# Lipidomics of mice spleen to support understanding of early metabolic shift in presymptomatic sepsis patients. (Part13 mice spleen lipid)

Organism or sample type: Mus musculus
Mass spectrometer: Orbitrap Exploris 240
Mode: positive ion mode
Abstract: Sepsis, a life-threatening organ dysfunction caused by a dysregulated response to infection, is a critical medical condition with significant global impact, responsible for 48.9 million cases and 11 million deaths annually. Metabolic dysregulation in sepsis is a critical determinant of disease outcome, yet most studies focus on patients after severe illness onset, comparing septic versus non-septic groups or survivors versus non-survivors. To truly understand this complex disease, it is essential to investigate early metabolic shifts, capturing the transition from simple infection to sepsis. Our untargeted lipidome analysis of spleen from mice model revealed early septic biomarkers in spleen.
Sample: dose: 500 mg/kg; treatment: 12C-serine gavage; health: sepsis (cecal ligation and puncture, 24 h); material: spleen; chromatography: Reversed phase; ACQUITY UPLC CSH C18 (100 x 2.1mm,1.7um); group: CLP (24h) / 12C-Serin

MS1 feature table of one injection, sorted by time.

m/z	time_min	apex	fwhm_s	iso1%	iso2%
730.245	4.26	3.6e5	5	61	45
852.230	4.26	2.2e5	6	74	72
758.276	4.27	2.1e5	5	76	51
812.544	4.28	2.0e6	5	48	13
795.517	4.28	4.7e5	5	51	13
817.499	4.28	2.9e5	5	44	-
538.181	4.30	5.2e5	5	48	34
856.512	4.34	2.7e5	5	60	-
886.559	4.34	2.1e5	4	68	-
670.468	4.36	1.8e6	4	47	10
698.499	4.36	5.5e5	5	53	13
712.515	4.36	3.8e5	5	49	14
838.559	4.36	3.1e5	5	53	29
653.441	4.36	2.4e5	5	49	-
822.147	4.37	5.7e5	5	79	69
574.439	4.37	3.4e5	5	38	-
818.241	4.37	2.3e5	7	-	-
668.178	4.38	2.5e5	8	-	-
714.250	4.38	2.3e5	4	61	45
669.175	4.38	2.0e5	8	-	-
783.110	4.39	6.9e5	5	69	59
727.143	4.39	3.5e5	7	-	-
728.143	4.39	2.8e5	7	70	36
819.242	4.39	2.2e5	7	-	-
790.212	4.40	1.8e6	7	68	51
804.227	4.40	5.7e5	6	67	59
503.887	4.41	1.1e6	5	74	-
667.177	4.41	3.9e5	7	-	-
1006.769	4.41	3.8e5	5	71	24
808.223	4.41	2.0e5	9	-	-
780.191	4.42	3.2e5	10	72	59
730.245	4.42	3.0e5	9	-	-
337.274	4.42	2.7e5	5	21	-
793.499	4.42	2.1e5	5	57	-
788.544	4.43	1.6e6	5	44	12
771.517	4.43	5.1e5	5	54	12
496.473	4.43	3.8e5	5	38	-
445.120	4.46	1.2e6	5	37	26
221.084	4.46	2.3e5	5	-	-
580.228	4.47	7.6e5	5	52	35
355.070	4.47	3.2e5	5	-	-
972.163	4.47	2.9e5	5	92	81
239.095	4.47	2.0e5	5	25	-
422.399	4.49	2.1e6	5	28	4
843.602	4.51	1.4e6	5	58	19
857.615	4.51	1.2e6	4	61	18
842.579	4.51	4.7e5	5	-	-
828.566	4.51	3.1e5	5	-	-
806.507	4.51	3.0e5	5	53	-
219.174	4.51	2.4e5	4	-	-
412.306	4.54	4.7e5	5	52	-
823.604	4.55	1.0e6	5	53	13
299.062	4.55	4.6e5	5	18	-
501.390	4.55	2.2e5	5	39	-
595.137	4.57	1.7e6	4	58	39
640.195	4.57	1.2e6	4	59	46
654.210	4.57	2.0e5	4	63	-
862.560	4.58	2.7e5	4	50	-
736.543	4.59	3.2e5	5	50	18
658.439	4.61	9.2e5	5	44	12
585.349	4.61	4.1e5	4	38	-
832.511	4.61	2.7e5	7	59	-
630.408	4.61	2.5e5	5	48	-
888.575	4.67	3.8e5	5	56	16
900.560	4.69	2.2e5	4	52	-
446.120	4.73	1.0e6	6	-	-
372.101	4.74	7.9e5	6	-	-
777.160	4.75	2.2e6	5	-	-
445.120	4.75	2.1e6	6	-	-
223.064	4.75	8.9e5	6	-	-
359.028	4.77	1.3e6	5	-	-
503.107	4.77	1.1e6	6	-	-
281.051	4.77	7.9e5	5	-	-
297.083	4.77	6.4e5	6	-	-
389.112	4.78	1.4e6	5	-	-
268.978	4.78	1.4e6	5	-	-
429.088	4.78	1.3e6	6	-	-
225.043	4.78	1.1e6	5	-	-
519.139	4.78	1.1e6	4	-	-
817.260	4.78	1.0e6	6	-	-
227.452	4.78	9.4e5	6	-	-
300.061	4.78	6.5e5	4	-	-
803.243	4.79	2.0e6	6	-	-
285.010	4.79	8.9e5	5	-	-
653.441	4.81	1.9e6	4	-	-
712.515	4.82	1.5e6	5	53	-
703.214	4.83	6.3e5	12	-	-
828.553	4.84	3.7e5	6	-	-
288.922	4.84	3.0e5	78	-	-
838.559	4.85	1.0e6	6	45	-
913.197	4.85	2.1e5	4	74	36
821.533	4.85	2.0e5	4	-	-
552.197	4.86	1.8e6	6	49	30
376.313	4.87	1.3e6	5	60	-
588.454	4.87	4.7e5	5	37	-
515.365	4.88	2.1e5	5	50	-
608.465	4.91	2.6e5	7	44	-
783.110	4.92	6.4e5	5	-	-
784.110	4.92	5.2e5	5	74	39
790.211	4.93	1.5e6	5	75	57
745.154	4.93	7.3e5	5	75	65
804.227	4.94	3.2e5	5	80	65
614.469	4.94	2.5e5	7	31	-
875.653	4.94	2.0e5	12	-	-
864.574	4.95	5.4e5	6	63	18
752.546	4.96	1.1e6	5	58	-
836.199	4.96	9.6e5	5	75	58
696.483	4.96	9.2e5	5	49	-
645.476	4.97	1.1e6	6	73	-
430.653	4.98	3.9e5	6	90	-
754.539	5.00	4.8e5	9	50	18
503.108	5.00	3.5e5	5	50	38
519.139	5.02	7.1e5	5	51	33
878.570	5.05	5.8e5	6	58	19
804.554	5.07	1.1e6	7	53	19
675.543	5.09	2.8e5	6	47	15
469.365	5.11	2.7e5	5	-	-
566.213	5.11	2.6e5	5	54	31
429.373	5.12	4.8e5	5	37	11
840.575	5.13	6.6e5	5	52	19
797.533	5.14	2.3e5	5	46	-
814.559	5.15	8.3e5	5	49	16
535.170	5.16	4.0e5	5	49	32
684.455	5.16	2.7e5	5	52	17
552.197	5.16	2.4e5	6	52	24
778.538	5.17	4.9e5	7	41	-
672.454	5.19	3.8e5	13	47	-
926.249	5.19	2.8e5	6	86	77
599.365	5.20	2.0e5	14	44	-
650.470	5.23	4.8e5	6	48	13
678.507	5.23	4.2e5	8	35	-
577.381	5.23	2.8e5	6	39	-
714.214	5.26	2.2e5	5	66	47
686.182	5.27	1.8e6	5	62	51
669.155	5.27	6.7e5	5	53	46
780.554	5.28	2.0e6	7	45	13
645.475	5.28	2.9e5	5	70	-
767.135	5.29	1.0e6	5	70	64
804.227	5.30	1.8e6	5	65	51
783.110	5.30	1.2e6	5	79	65
818.241	5.30	7.5e5	5	75	61
672.166	5.31	2.5e5	7	-	-
745.154	5.31	2.4e5	5	-	-
746.154	5.31	2.1e5	5	-	-
701.559	5.33	1.8e6	7	47	11
462.147	5.33	1.5e6	7	44	27
445.120	5.33	9.3e5	9	40	27
790.559	5.34	1.3e6	6	47	16
773.532	5.34	5.6e5	6	42	14
613.201	5.34	5.5e5	7	-	-
612.200	5.35	8.4e5	7	-	-
614.198	5.35	3.8e5	7	38	16
795.514	5.35	2.2e5	7	48	-
804.554	5.37	1.9e6	11	49	16
808.512	5.37	1.3e6	7	51	16
426.431	5.39	5.9e5	6	34	-
350.892	5.40	2.4e5	77	-	-
753.541	5.40	2.3e5	4	-	-
553.895	5.40	2.2e5	7	-	-
926.250	5.40	2.0e5	7	-	-
927.250	5.40	2.0e5	5	80	59
299.062	5.41	2.1e5	7	-	-
704.523	5.42	1.7e6	11	35	10
912.197	5.42	1.4e6	5	91	82
355.070	5.42	5.9e5	5	26	24
611.365	5.42	5.8e5	5	55	15
712.293	5.42	5.0e5	5	67	49
940.229	5.42	4.1e5	5	90	73
656.425	5.42	3.5e5	4	34	-
726.305	5.42	3.2e5	6	70	46
577.126	5.42	2.4e5	5	-	-
697.253	5.42	2.4e5	5	-	-
671.182	5.42	2.3e5	4	69	-
765.634	5.42	2.2e5	5	55	-
593.158	5.44	2.0e6	5	52	42
684.454	5.44	1.4e6	5	48	14
202.078	5.44	1.2e6	7	-	-
691.172	5.44	3.9e5	5	53	57
968.260	5.44	2.8e5	7	89	81
282.905	5.45	2.7e5	76	-	-
203.086	5.45	2.3e5	6	-	-
716.229	5.46	6.8e5	5	67	49
728.522	5.48	3.8e5	10	50	-
419.314	5.48	3.1e5	7	42	-
837.620	5.50	5.4e5	7	55	24
834.528	5.50	3.8e5	9	57	17
880.584	5.50	2.9e5	6	53	-
876.560	5.52	1.5e6	6	53	16
859.533	5.52	3.4e5	6	-	-
752.536	5.52	2.6e5	5	-	-
881.515	5.53	2.5e5	6	47	-
599.504	5.53	2.4e5	6	40	-
754.538	5.55	2.1e6	7	48	13
790.212	5.55	1.6e6	6	73	60
818.242	5.55	6.6e5	5	69	60
804.226	5.55	5.9e5	5	79	65
745.154	5.55	2.0e5	5	-	-
783.110	5.56	4.5e5	5	62	62
767.136	5.56	4.2e5	5	67	57
517.903	5.57	1.7e6	5	66	-
1034.798	5.57	4.3e5	6	64	28
345.604	5.58	2.2e5	6	67	-
650.470	5.62	3.8e5	7	47	-
577.381	5.63	2.2e5	7	39	-
788.269	5.63	2.2e5	5	61	51
968.260	5.67	7.9e5	7	88	70
940.229	5.67	7.7e5	6	86	73
912.197	5.68	1.5e6	7	83	79
612.200	5.68	1.1e6	7	56	41
915.196	5.68	6.5e5	7	55	17
954.243	5.68	2.6e5	7	89	86
902.575	5.70	2.0e6	7	51	18
885.549	5.70	3.7e5	6	54	22
625.519	5.70	2.4e5	7	47	-
739.377	5.70	2.0e5	12	-	-
754.564	5.71	1.8e6	5	52	14
698.499	5.71	1.4e6	5	48	11
726.530	5.71	5.4e5	5	49	-
740.547	5.71	3.7e5	5	48	24
907.531	5.71	2.7e5	7	58	-
852.555	5.72	3.5e5	9	51	-
784.513	5.73	1.7e6	7	48	11
812.523	5.74	9.6e5	6	60	14
714.214	5.74	6.0e5	7	63	49
762.507	5.74	5.0e5	7	52	-
802.535	5.74	2.5e5	6	53	-
752.521	5.75	2.2e5	7	38	-
801.161	5.75	2.1e5	6	59	56
836.199	5.78	1.7e6	6	72	61
864.232	5.78	4.2e5	7	81	74
394.347	5.79	2.0e5	6	32	-
934.127	5.82	2.6e5	6	74	51
968.260	5.83	1.4e6	7	84	84
954.244	5.83	4.3e5	7	82	76
790.575	5.83	2.8e5	9	56	-
933.127	5.83	2.5e5	7	-	-
940.228	5.84	1.4e6	7	87	77
858.482	5.85	2.3e5	6	64	32
689.559	5.86	1.2e6	7	47	10
914.545	5.86	3.1e5	7	61	29
654.247	5.88	1.6e6	5	48	36
371.101	5.88	1.3e6	7	31	17
810.528	5.88	6.9e5	11	-	-
445.120	5.88	5.0e5	6	43	22
787.566	5.88	2.6e5	7	55	-
355.070	5.89	2.2e5	7	33	-
647.145	5.89	2.0e5	5	57	60
878.575	5.90	4.9e5	7	54	-
811.531	5.91	3.2e5	11	-	-
787.065	5.91	2.5e5	8	-	-
525.046	5.91	2.2e5	7	111	-
368.389	5.92	5.2e5	6	27	-
517.902	5.92	4.7e5	7	69	-
792.552	5.92	3.0e5	7	52	19
760.512	5.94	8.2e5	7	41	-
1034.797	5.94	2.2e5	7	56	-
818.239	5.96	2.4e5	6	82	63
790.211	5.97	1.4e6	5	69	55
804.226	5.97	3.6e5	6	72	63
778.536	5.98	5.1e5	11	44	-
783.110	5.98	2.9e5	6	65	58
593.158	6.00	1.3e6	5	59	41
670.242	6.00	4.0e5	9	-	-
692.523	6.00	4.0e5	7	43	-
671.243	6.01	2.8e5	9	-	-
847.604	6.06	2.0e5	5	-	-
730.245	6.07	3.8e5	4	-	-
856.585	6.08	1.1e6	11	63	-
810.503	6.08	2.2e5	4	-	-
685.187	6.09	1.8e6	5	-	-
687.185	6.09	1.1e6	5	55	-
828.552	6.09	9.7e5	7	49	-
724.144	6.09	4.1e5	3	-	-
686.186	6.11	1.4e6	5	-	-
595.136	6.11	1.2e6	5	56	32
759.563	6.12	6.9e5	12	-	-
222.113	6.12	3.9e5	3	-	-
891.277	6.13	1.4e6	8	-	-
739.510	6.14	6.9e5	6	-	-
223.064	6.14	4.7e5	8	-	-
897.297	6.14	4.0e5	9	-	-
852.166	6.15	1.8e6	6	-	-
877.262	6.15	1.6e6	8	-	-
857.203	6.15	1.2e6	6	-	-
268.978	6.15	1.1e6	6	-	-
212.816	6.15	7.0e5	7	-	-
952.321	6.15	6.7e5	6	-	-
786.527	6.15	6.6e5	9	-	-
664.485	6.15	6.4e5	6	-	-
212.560	6.15	6.2e5	5	-	-
213.065	6.15	5.6e5	8	-	-
851.633	6.15	4.6e5	7	-	-
212.810	6.15	4.5e5	5	-	-
227.022	6.15	4.5e5	6	-	-
213.315	6.15	4.1e5	6	-	-
864.267	6.16	2.0e6	6	64	64
299.062	6.16	2.0e6	6	-	-
852.358	6.16	2.0e6	6	60	-
832.584	6.16	2.0e6	6	51	-
203.086	6.16	1.7e6	6	-	-
371.101	6.16	1.2e6	8	-	-
285.010	6.16	1.1e6	5	-	-
445.120	6.16	7.8e5	5	-	-
227.451	6.16	5.9e5	4	-	-
835.231	6.16	4.3e5	5	-	-
738.507	6.17	1.4e6	6	-	-
212.566	6.17	8.6e5	6	-	-
429.089	6.17	6.3e5	8	-	-
359.028	6.18	1.4e6	6	40	-
225.043	6.19	7.7e5	6	-	-
858.200	6.19	5.8e5	6	-	-
288.922	6.20	2.9e5	6	-	-
950.321	6.21	3.9e5	3	-	-
718.538	6.22	1.2e6	10	-	-
564.251	6.24	6.5e5	5	50	32
297.082	6.24	2.1e5	62	-	-
609.188	6.26	3.7e5	5	-	-
519.139	6.27	5.0e5	7	52	31
778.536	6.27	2.4e5	7	-	-
582.473	6.28	1.8e6	6	36	-
751.583	6.28	9.9e5	6	54	13
376.295	6.28	4.4e5	5	57	-
744.260	6.30	1.8e6	7	64	52
707.169	6.30	8.8e5	6	54	46
758.276	6.30	3.4e5	7	61	68
728.231	6.30	3.0e5	5	65	-
716.230	6.30	2.5e5	6	61	49
563.074	6.31	4.0e5	6	40	33
890.575	6.31	2.5e5	7	52	-
579.106	6.33	3.1e5	6	57	-
940.229	6.33	2.8e5	7	92	-
768.552	6.34	1.8e6	7	48	15
804.551	6.34	1.3e6	7	49	-
864.229	6.34	9.3e5	6	80	63
681.471	6.34	8.8e5	6	50	13
739.526	6.34	6.1e5	5	-	-
820.174	6.34	4.3e5	7	-	-
724.514	6.34	2.7e5	7	-	-
725.516	6.34	2.1e5	6	-	-
801.162	6.34	2.1e5	5	-	-
740.548	6.36	1.5e6	5	44	13
912.197	6.36	7.2e5	7	78	70
819.172	6.36	5.0e5	7	-	-
821.170	6.36	3.6e5	6	51	27
866.523	6.36	2.6e5	9	50	-
969.260	6.36	2.5e5	5	77	45
857.128	6.37	2.4e5	5	-	-
968.260	6.37	2.1e5	9	-	-
942.227	6.38	2.1e5	6	-	-
810.602	6.40	2.2e5	10	-	-
714.507	6.41	5.7e5	7	46	-
786.528	6.41	3.4e5	9	-	-
986.215	6.41	2.0e5	12	68	85
450.431	6.43	9.4e5	7	34	6
856.585	6.43	4.3e5	9	61	-
626.216	6.45	1.8e6	10	-	-
522.150	6.45	1.1e6	7	50	32
628.217	6.47	6.8e5	9	-	-
760.201	6.48	6.4e5	6	76	67
892.258	6.48	2.5e5	6	79	94
560.903	6.49	3.3e5	8	73	-
627.216	6.51	1.0e6	10	-	-
871.570	6.51	5.0e5	10	-	-
629.218	6.52	3.5e5	9	-	-
888.596	6.52	2.5e5	9	-	-
593.158	6.53	2.5e5	5	-	-
786.504	6.54	2.2e5	4	-	-
684.203	6.54	2.1e5	12	-	-
670.241	6.54	2.1e5	10	65	50
651.145	6.55	1.0e6	7	-	-
579.106	6.55	7.9e5	7	56	44
655.195	6.55	4.1e5	7	-	-
616.463	6.55	2.2e5	24	-	-
473.377	6.55	2.2e5	9	-	-
848.516	6.55	2.1e5	12	-	-
758.276	6.56	1.5e6	7	57	47
563.074	6.56	1.2e6	7	51	34
728.230	6.56	1.0e6	6	64	-
652.146	6.56	7.4e5	7	-	-
656.195	6.56	2.8e5	7	-	-
716.437	6.56	2.1e5	11	-	-
459.361	6.56	2.0e5	4	-	-
716.229	6.57	8.0e5	7	73	50
475.003	6.57	3.4e5	7	46	39
769.141	6.57	3.3e5	7	71	44
612.163	6.57	2.5e5	7	-	-
376.396	6.58	6.4e5	3	-	-
792.579	6.58	6.3e5	5	45	-
775.549	6.58	3.9e5	12	-	-
686.557	6.58	3.3e5	4	-	-
339.289	6.58	2.2e5	8	-	-
738.507	6.60	8.3e5	7	65	-
653.144	6.60	5.5e5	8	42	-
702.278	6.60	4.1e5	7	-	-
741.559	6.60	3.7e5	6	-	-
872.573	6.60	2.9e5	10	-	-
569.541	6.60	2.4e5	6	-	-
742.561	6.61	2.2e6	5	47	-
798.527	6.61	1.4e6	7	51	14
780.510	6.61	2.7e5	7	-	-
